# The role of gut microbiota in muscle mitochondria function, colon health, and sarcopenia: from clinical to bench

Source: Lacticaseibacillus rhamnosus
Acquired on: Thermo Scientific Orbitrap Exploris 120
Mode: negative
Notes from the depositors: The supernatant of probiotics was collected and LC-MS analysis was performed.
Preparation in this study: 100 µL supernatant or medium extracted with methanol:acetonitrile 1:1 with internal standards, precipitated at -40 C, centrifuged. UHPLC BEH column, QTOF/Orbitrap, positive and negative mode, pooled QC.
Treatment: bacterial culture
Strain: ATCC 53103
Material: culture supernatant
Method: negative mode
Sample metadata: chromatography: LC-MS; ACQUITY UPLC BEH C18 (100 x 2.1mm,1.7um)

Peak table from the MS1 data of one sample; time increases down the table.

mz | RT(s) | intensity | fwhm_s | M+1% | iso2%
487.2 | 251 | 4.5e4 | 15 | - | -
1079.5 | 251 | 4.3e4 | 4 | - | -
704.3 | 251 | 4.2e4 | 9 | - | -
572.2 | 252 | 1.4e6 | 6 | 24 | 13
497.1 | 252 | 1.3e6 | 3 | 7 | 8
394.1 | 252 | 7.0e5 | 3 | - | -
474.2 | 252 | 6.6e5 | 3 | - | -
405.1 | 252 | 4.3e5 | 5 | - | -
660.3 | 252 | 3.6e5 | 3 | 38 | -
498.1 | 252 | 2.7e5 | 3 | 37 | -
659.3 | 252 | 1.4e5 | 4 | - | -
433.6 | 252 | 1.2e5 | 4 | - | -
446.1 | 252 | 9.6e4 | 3 | - | -
321.1 | 252 | 9.4e4 | 9 | - | -
654.3 | 252 | 8.5e4 | 8 | - | -
577.7 | 252 | 8.4e4 | 4 | - | -
856.4 | 252 | 7.6e4 | 5 | - | -
892.4 | 252 | 7.2e4 | 3 | - | -
339.0 | 252 | 4.8e4 | 11 | - | -
268.0 | 252 | 3.1e4 | 6 | - | -
373.1 | 252 | 1.0e6 | 3 | - | -
430.2 | 252 | 4.7e5 | 4 | 37 | -
655.3 | 252 | 4.1e5 | 3 | 38 | -
700.3 | 252 | 3.4e5 | 3 | 32 | -
567.8 | 252 | 3.3e5 | 3 | 19 | -
460.2 | 252 | 2.6e5 | 3 | - | -
568.3 | 252 | 1.8e5 | 4 | - | -
542.2 | 252 | 1.7e5 | 8 | - | -
466.2 | 252 | 1.5e5 | 5 | - | -
229.0 | 252 | 1.3e5 | 7 | - | -
414.2 | 252 | 1.2e5 | 3 | - | -
523.2 | 252 | 1.1e5 | 4 | - | -
590.2 | 252 | 9.6e4 | 6 | - | -
297.2 | 252 | 7.5e4 | 8 | - | -
589.8 | 252 | 6.6e4 | 3 | - | -
83.0 | 252 | 5.4e4 | 20 | - | -
650.3 | 252 | 5.0e4 | 8 | - | -
519.7 | 252 | 5.0e4 | 7 | - | -
240.1 | 252 | 4.0e4 | 5 | - | -
351.1 | 253 | 1.3e6 | 4 | - | -
781.4 | 253 | 3.7e5 | 3 | 43 | 14
212.1 | 253 | 3.1e5 | 3 | - | -
798.9 | 253 | 2.7e5 | 3 | - | -
263.1 | 253 | 2.7e5 | 7 | - | -
859.4 | 253 | 2.4e5 | 3 | - | -
858.9 | 253 | 2.2e5 | 3 | 45 | -
614.3 | 253 | 2.2e5 | 3 | - | -
247.0 | 253 | 2.2e5 | 4 | - | -
379.1 | 253 | 1.9e5 | 3 | - | -
571.2 | 253 | 1.7e5 | 4 | - | -
512.2 | 253 | 1.7e5 | 4 | - | -
527.2 | 253 | 1.6e5 | 3 | - | -
445.2 | 253 | 1.4e5 | 3 | - | -
520.2 | 253 | 1.4e5 | 3 | - | -
446.6 | 253 | 1.3e5 | 3 | - | -
639.8 | 253 | 1.2e5 | 3 | 33 | -
496.2 | 253 | 1.1e5 | 4 | - | -
607.2 | 253 | 1.0e5 | 5 | - | -
603.3 | 253 | 8.2e4 | 5 | - | -
673.3 | 253 | 8.1e4 | 7 | 58 | -
589.2 | 253 | 7.7e4 | 4 | - | -
491.2 | 253 | 7.2e4 | 8 | - | -
1025.5 | 253 | 6.1e4 | 3 | - | -
469.2 | 253 | 5.5e4 | 5 | - | -
232.1 | 254 | 1.1e6 | 3 | - | -
608.3 | 254 | 8.0e5 | 5 | 35 | 12
300.0 | 254 | 7.9e5 | 3 | - | -
549.2 | 254 | 3.5e5 | 3 | - | -
303.1 | 254 | 3.3e5 | 7 | - | -
417.2 | 254 | 2.4e5 | 7 | - | -
165.0 | 254 | 1.7e5 | 12 | - | -
452.2 | 254 | 1.6e5 | 5 | - | -
611.3 | 254 | 1.5e5 | 3 | - | -
544.2 | 254 | 1.4e5 | 4 | 53 | -
341.1 | 254 | 1.4e5 | 4 | - | -
418.7 | 254 | 1.3e5 | 5 | - | -
513.7 | 254 | 9.5e4 | 5 | - | -
609.8 | 254 | 8.5e4 | 9 | - | -
534.2 | 254 | 8.0e4 | 4 | - | -
891.9 | 254 | 8.0e4 | 3 | - | -
813.3 | 254 | 7.6e4 | 7 | - | -
330.1 | 254 | 7.5e4 | 10 | - | -
478.2 | 254 | 7.1e4 | 7 | - | -
646.3 | 254 | 6.6e4 | 5 | - | -
603.8 | 254 | 6.4e4 | 8 | - | -
548.2 | 254 | 5.9e4 | 9 | - | -
94.0 | 254 | 5.0e4 | 8 | - | -
862.4 | 254 | 4.7e4 | 3 | - | -
681.3 | 254 | 4.6e4 | 6 | - | -
723.3 | 254 | 4.4e4 | 3 | - | -
665.3 | 254 | 4.2e4 | 7 | - | -
680.3 | 254 | 3.8e4 | 7 | - | -
298.1 | 254 | 1.0e6 | 3 | 13 | -
685.3 | 254 | 8.0e5 | 3 | 36 | -
392.7 | 254 | 7.2e5 | 3 | - | -
301.1 | 254 | 6.8e5 | 3 | - | -
305.1 | 254 | 6.4e5 | 5 | - | -
385.2 | 254 | 3.3e5 | 3 | 38 | -
393.2 | 254 | 3.2e5 | 3 | - | -
422.1 | 254 | 2.5e5 | 9 | - | -
280.1 | 254 | 2.4e5 | 12 | - | -
850.9 | 254 | 2.3e5 | 3 | 45 | -
786.4 | 254 | 2.3e5 | 3 | 36 | -
563.7 | 254 | 1.4e5 | 4 | - | -
699.3 | 254 | 1.3e5 | 3 | - | -
258.1 | 254 | 1.2e5 | 6 | - | -
535.2 | 254 | 1.1e5 | 6 | - | -
588.2 | 254 | 1.1e5 | 7 | - | -
271.1 | 254 | 1.0e5 | 3 | - | -
293.2 | 254 | 1.0e5 | 8 | - | -
490.2 | 254 | 8.7e4 | 5 | - | -
619.8 | 254 | 8.1e4 | 3 | - | -
564.2 | 254 | 7.8e4 | 6 | - | -
760.3 | 254 | 7.8e4 | 7 | - | -
673.8 | 254 | 6.7e4 | 5 | - | -
500.2 | 254 | 6.7e4 | 7 | - | -
601.2 | 254 | 5.8e4 | 9 | - | -
823.4 | 254 | 5.0e4 | 4 | - | -
485.2 | 254 | 4.4e4 | 7 | - | -
384.2 | 254 | 4.0e4 | 3 | - | -
317.1 | 255 | 8.4e5 | 3 | - | -
639.3 | 255 | 7.0e5 | 3 | 33 | 8
230.1 | 255 | 6.6e5 | 4 | 20 | -
189.0 | 255 | 3.9e5 | 3 | - | -
470.2 | 255 | 3.4e5 | 3 | 21 | 18
381.1 | 255 | 2.7e5 | 5 | - | -
642.3 | 255 | 2.6e5 | 3 | - | -
516.2 | 255 | 2.5e5 | 3 | - | -
623.3 | 255 | 2.4e5 | 4 | - | -
558.2 | 255 | 2.1e5 | 3 | - | -
335.1 | 255 | 1.9e5 | 3 | - | -
713.8 | 255 | 1.7e5 | 4 | 38 | -
404.1 | 255 | 1.3e5 | 9 | - | -
775.3 | 255 | 1.1e5 | 3 | - | -
718.8 | 255 | 1.0e5 | 3 | - | -
714.3 | 255 | 8.9e4 | 5 | - | -
832.4 | 255 | 8.4e4 | 3 | - | -
633.3 | 255 | 7.9e4 | 4 | - | -
457.6 | 255 | 7.8e4 | 3 | - | -
620.3 | 255 | 6.6e4 | 4 | - | -
505.2 | 255 | 5.1e4 | 6 | - | -
796.3 | 255 | 4.9e4 | 7 | - | -
688.3 | 255 | 4.6e4 | 6 | - | -
246.1 | 256 | 8.3e5 | 4 | - | -
626.8 | 256 | 5.4e5 | 3 | 26 | 17
259.1 | 256 | 4.3e5 | 3 | - | -
228.1 | 256 | 4.0e5 | 3 | - | -
627.3 | 256 | 3.8e5 | 3 | - | -
207.0 | 256 | 3.7e5 | 3 | - | -
329.0 | 256 | 2.4e5 | 4 | - | -
718.3 | 256 | 2.2e5 | 4 | - | -
503.7 | 256 | 2.2e5 | 3 | - | -
184.1 | 256 | 1.8e5 | 5 | - | -
1008.4 | 256 | 1.7e5 | 4 | 50 | -
840.4 | 256 | 1.3e5 | 3 | - | -
238.0 | 256 | 1.2e5 | 5 | - | -
940.4 | 256 | 1.1e5 | 3 | - | -
426.1 | 256 | 1.0e5 | 3 | - | -
412.2 | 256 | 8.3e4 | 3 | - | -
407.7 | 256 | 6.7e4 | 3 | - | -
737.8 | 256 | 4.8e4 | 4 | - | -
480.2 | 256 | 4.7e4 | 11 | - | -
136.0 | 256 | 4.1e4 | 4 | - | -
816.4 | 256 | 4.0e4 | 5 | - | -
288.0 | 256 | 1.4e6 | 3 | - | -
129.0 | 256 | 1.2e6 | 3 | - | -
85.0 | 256 | 7.0e5 | 3 | - | -
161.0 | 256 | 5.6e5 | 3 | - | -
302.1 | 256 | 5.4e5 | 3 | - | -
218.0 | 256 | 4.9e5 | 3 | - | -
291.1 | 256 | 4.5e5 | 4 | - | -
347.1 | 256 | 4.4e5 | 3 | - | -
182.0 | 256 | 3.6e5 | 4 | - | -
239.0 | 256 | 3.2e5 | 5 | - | -
453.1 | 256 | 2.7e5 | 3 | - | -
168.0 | 256 | 2.1e5 | 5 | - | -
188.1 | 256 | 2.0e5 | 3 | - | -
598.3 | 256 | 1.7e5 | 3 | - | -
584.2 | 256 | 1.5e5 | 3 | - | -
695.8 | 256 | 1.5e5 | 3 | 36 | -
198.0 | 256 | 1.5e5 | 5 | - | -
563.1 | 256 | 1.2e5 | 3 | - | -
325.5 | 256 | 1.1e5 | 3 | - | -
510.2 | 256 | 1.1e5 | 3 | - | -
663.3 | 256 | 1.1e5 | 5 | - | -
910.4 | 256 | 1.0e5 | 3 | 66 | -
696.3 | 256 | 9.9e4 | 4 | - | -
226.0 | 256 | 9.6e4 | 3 | - | -
707.9 | 256 | 9.5e4 | 5 | - | -
458.2 | 256 | 9.2e4 | 3 | - | -
775.8 | 256 | 8.7e4 | 5 | - | -
703.3 | 256 | 8.5e4 | 9 | - | -
708.4 | 256 | 8.2e4 | 5 | - | -
561.2 | 256 | 7.7e4 | 5 | - | -
522.2 | 256 | 7.3e4 | 5 | - | -
227.0 | 256 | 7.1e4 | 4 | - | -
587.2 | 256 | 6.3e4 | 7 | - | -
245.1 | 256 | 5.7e4 | 4 | - | -
456.2 | 256 | 5.6e4 | 3 | - | -
893.4 | 256 | 4.4e4 | 7 | - | -
